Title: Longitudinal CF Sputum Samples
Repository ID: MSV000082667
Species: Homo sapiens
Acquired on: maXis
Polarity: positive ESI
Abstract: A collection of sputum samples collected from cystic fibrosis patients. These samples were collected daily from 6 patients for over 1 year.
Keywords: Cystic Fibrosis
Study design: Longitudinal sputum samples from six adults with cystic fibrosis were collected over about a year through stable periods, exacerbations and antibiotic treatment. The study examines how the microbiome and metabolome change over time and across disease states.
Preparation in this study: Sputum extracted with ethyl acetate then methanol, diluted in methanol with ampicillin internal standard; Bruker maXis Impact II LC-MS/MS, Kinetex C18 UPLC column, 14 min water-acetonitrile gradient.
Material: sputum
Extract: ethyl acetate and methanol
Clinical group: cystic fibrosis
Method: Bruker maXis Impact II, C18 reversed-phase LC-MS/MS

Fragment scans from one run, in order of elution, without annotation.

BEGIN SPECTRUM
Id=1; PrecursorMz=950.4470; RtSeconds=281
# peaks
397.0937 = 9, 405.2081 = 10, 765.3781 = 9, 901.3635 = 9, 927.9086 = 9, 928.6832 = 9, 936.9908 = 10, 948.4561 = 13, 948.5384 = 27, 950.4530 = 100
END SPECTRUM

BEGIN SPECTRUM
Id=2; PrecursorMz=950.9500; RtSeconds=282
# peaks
215.1414 = 12, 434.1826 = 11, 709.8006 = 12, 856.3063 = 10, 862.3941 = 11, 863.4009 = 24, 897.9323 = 10, 898.4370 = 19, 928.2122 = 10, 950.9507 = 100
END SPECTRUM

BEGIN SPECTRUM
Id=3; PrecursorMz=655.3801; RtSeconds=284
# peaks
212.1044 = 48, 231.1720 = 32, 246.0899 = 42, 325.1854 = 32, 341.2173 = 26, 359.1732 = 100, 442.2661 = 94, 472.2595 = 56, 571.3248 = 98, 572.3240 = 26
END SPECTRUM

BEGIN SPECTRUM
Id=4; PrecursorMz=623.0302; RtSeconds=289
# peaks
215.1397 = 26, 216.1452 = 15, 333.9551 = 14, 455.9887 = 40, 477.9892 = 36, 506.5631 = 14, 540.0023 = 100, 558.0128 = 19, 609.3551 = 14, 623.0248 = 94
END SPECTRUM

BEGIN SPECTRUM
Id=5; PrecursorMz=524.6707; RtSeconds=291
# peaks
106.0651 = 45, 114.0341 = 16, 160.0415 = 100, 163.0853 = 20, 173.0725 = 13, 333.0891 = 79, 334.0936 = 17, 336.1280 = 14, 350.1157 = 22, 353.1622 = 14
END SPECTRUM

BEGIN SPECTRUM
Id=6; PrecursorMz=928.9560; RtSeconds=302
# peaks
345.1951 = 18, 373.1908 = 17, 504.2245 = 15, 564.3054 = 17, 786.4301 = 10, 827.2510 = 10, 836.4684 = 13, 906.4633 = 19, 926.9924 = 13, 928.9519 = 100
END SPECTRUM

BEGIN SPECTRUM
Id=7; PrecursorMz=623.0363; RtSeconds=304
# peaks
86.1012 = 15, 290.9182 = 15, 393.9690 = 24, 455.9854 = 20, 475.9997 = 19, 478.0010 = 26, 535.3185 = 13, 540.0079 = 85, 558.0049 = 19, 623.0323 = 100
END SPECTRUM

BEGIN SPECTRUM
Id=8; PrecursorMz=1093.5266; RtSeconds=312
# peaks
110.0321 = 7, 149.1334 = 6, 274.0907 = 10, 657.2181 = 6, 908.6754 = 7, 924.9858 = 6, 985.0107 = 7, 1018.7302 = 6, 1089.7018 = 8, 1093.5311 = 100
END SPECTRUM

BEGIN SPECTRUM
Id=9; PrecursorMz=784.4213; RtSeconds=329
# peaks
160.0911 = 16, 242.1429 = 13, 341.3038 = 11, 372.2057 = 14, 552.8079 = 10, 601.5114 = 28, 602.5235 = 14, 603.5314 = 100, 633.3799 = 11, 701.6193 = 10
END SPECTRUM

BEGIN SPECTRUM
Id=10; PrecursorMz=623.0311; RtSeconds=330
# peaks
102.0536 = 16, 159.1161 = 15, 329.9538 = 15, 393.9726 = 18, 413.9703 = 24, 455.9848 = 19, 540.0034 = 87, 558.0065 = 58, 621.4150 = 21, 623.0356 = 100
END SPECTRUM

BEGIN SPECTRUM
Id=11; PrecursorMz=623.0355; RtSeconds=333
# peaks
126.0221 = 15, 291.9393 = 17, 331.9560 = 20, 413.9767 = 16, 455.9793 = 39, 457.9812 = 15, 478.0033 = 25, 540.0051 = 93, 558.0198 = 19, 623.0344 = 100
END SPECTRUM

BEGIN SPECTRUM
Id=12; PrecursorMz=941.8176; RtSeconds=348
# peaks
136.0776 = 100, 366.1363 = 61, 426.2384 = 46, 442.1943 = 54, 629.5370 = 49, 668.3221 = 48, 855.9547 = 50, 869.9790 = 48, 930.6284 = 49, 939.2046 = 54
END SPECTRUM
